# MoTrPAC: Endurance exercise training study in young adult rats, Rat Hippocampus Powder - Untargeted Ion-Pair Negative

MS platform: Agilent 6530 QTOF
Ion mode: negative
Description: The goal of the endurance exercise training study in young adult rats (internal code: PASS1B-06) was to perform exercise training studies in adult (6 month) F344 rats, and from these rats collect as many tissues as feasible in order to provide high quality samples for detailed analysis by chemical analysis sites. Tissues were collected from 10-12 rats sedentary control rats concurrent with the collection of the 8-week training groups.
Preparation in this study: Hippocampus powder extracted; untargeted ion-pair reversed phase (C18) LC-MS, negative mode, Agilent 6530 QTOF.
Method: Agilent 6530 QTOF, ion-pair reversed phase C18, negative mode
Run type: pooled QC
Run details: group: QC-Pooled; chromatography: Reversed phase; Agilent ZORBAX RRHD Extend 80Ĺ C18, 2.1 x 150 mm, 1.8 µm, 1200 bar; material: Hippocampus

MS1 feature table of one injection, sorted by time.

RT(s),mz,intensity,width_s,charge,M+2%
800,943.055,1.2e3,44,-,-
800,876.049,1.2e3,19,-,-
801,799.047,2.3e3,19,-,-
801,653.037,2.1e3,27,1,-
801,625.032,2.0e3,41,-,-
801,863.058,1.9e3,7,-,-
801,839.041,1.7e3,6,-,-
801,660.043,1.6e3,28,-,-
801,656.044,1.5e3,31,-,-
801,744.035,1.5e3,6,-,-
801,561.022,1.5e3,23,-,-
802,667.036,2.4e3,36,-,-
802,869.049,1.9e3,17,-,-
802,786.057,1.7e3,12,-,-
802,889.051,1.5e3,22,-,-
802,903.053,1.5e3,22,-,-
802,700.024,1.4e3,7,-,-
802,824.050,1.3e3,8,-,-
802,732.036,1.2e3,8,-,-
802,726.034,1.2e3,19,-,-
803,633.032,2.9e3,36,-,-
803,699.036,2.3e3,5,-,-
803,621.030,1.9e3,28,-,-
803,810.046,1.7e3,21,-,-
803,830.050,1.5e3,8,-,-
803,626.030,1.4e3,25,-,-
803,557.022,1.3e3,22,-,-
803,929.058,1.2e3,17,-,-
804,679.043,2.4e3,15,-,-
804,693.045,2.3e3,8,-,-
804,607.032,2.2e3,27,-,-
804,685.038,2.2e3,17,-,-
804,627.035,2.1e3,15,-,-
804,762.045,2.0e3,10,-,-
804,891.059,1.9e3,23,-,-
804,768.042,1.9e3,24,-,-
804,579.023,1.8e3,32,-,-
804,589.032,1.8e3,34,-,-
804,704.043,1.7e3,6,-,-
804,802.047,1.7e3,23,-,-
804,628.033,1.6e3,12,-,-
804,804.048,1.5e3,22,-,-
804,899.047,1.5e3,28,1,-
804,913.058,1.5e3,34,-,-
804,563.018,1.5e3,12,-,-
804,616.037,1.3e3,5,-,-
804,531.019,1.3e3,21,-,-
804,911.043,1.3e3,8,-,-
804,935.044,1.2e3,21,-,-
804,814.039,1.2e3,10,-,-
804,497.017,1.2e3,15,-,-
805,683.033,3.9e3,38,-,-
805,823.044,3.3e3,19,-,-
805,775.041,3.2e3,19,-,-
805,705.040,3.0e3,38,-,-
805,735.043,2.8e3,46,-,-
805,661.035,2.6e3,31,-,-
805,551.026,2.5e3,17,-,-
805,851.058,2.3e3,33,-,-
805,861.054,2.1e3,29,1,84
805,879.054,2.0e3,30,-,-
805,772.049,1.9e3,12,-,-
805,875.050,1.8e3,17,-,-
805,901.054,1.8e3,34,-,-
805,883.049,1.7e3,20,-,-
805,915.053,1.7e3,22,-,-
805,573.022,1.6e3,18,-,-
805,905.050,1.5e3,14,-,-
805,931.061,1.3e3,43,1,101
805,533.008,1.3e3,16,-,-
805,937.060,1.3e3,29,-,-
805,596.019,1.3e3,15,-,-
805,670.039,1.3e3,6,-,-
805,945.067,1.2e3,27,-,-
805,985.043,1.2e3,14,-,-
805,930.064,1.2e3,10,-,-
806,675.036,3.1e3,39,1,-
806,697.041,2.9e3,27,1,-
806,817.050,2.8e3,49,1,-
806,717.040,2.7e3,35,-,-
806,707.044,2.7e3,7,-,-
806,663.027,2.7e3,12,-,-
806,737.041,2.7e3,56,-,-
806,835.053,2.5e3,45,1,-
806,845.052,2.4e3,32,1,-
806,827.045,2.4e3,28,-,-
806,641.037,2.2e3,17,-,-
806,623.029,2.1e3,13,-,-
806,740.038,1.8e3,20,-,-
806,887.060,1.7e3,55,-,-
806,678.044,1.7e3,11,-,-
806,838.051,1.5e3,16,-,-
806,553.021,1.4e3,8,-,-
806,469.022,1.3e3,28,-,-
806,941.060,1.3e3,43,-,-
806,636.036,1.3e3,7,-,-
806,732.050,1.2e3,4,-,-
807,715.038,3.9e3,28,-,-
807,733.038,3.6e3,43,-,-
807,514.285,3.2e3,6,1,-
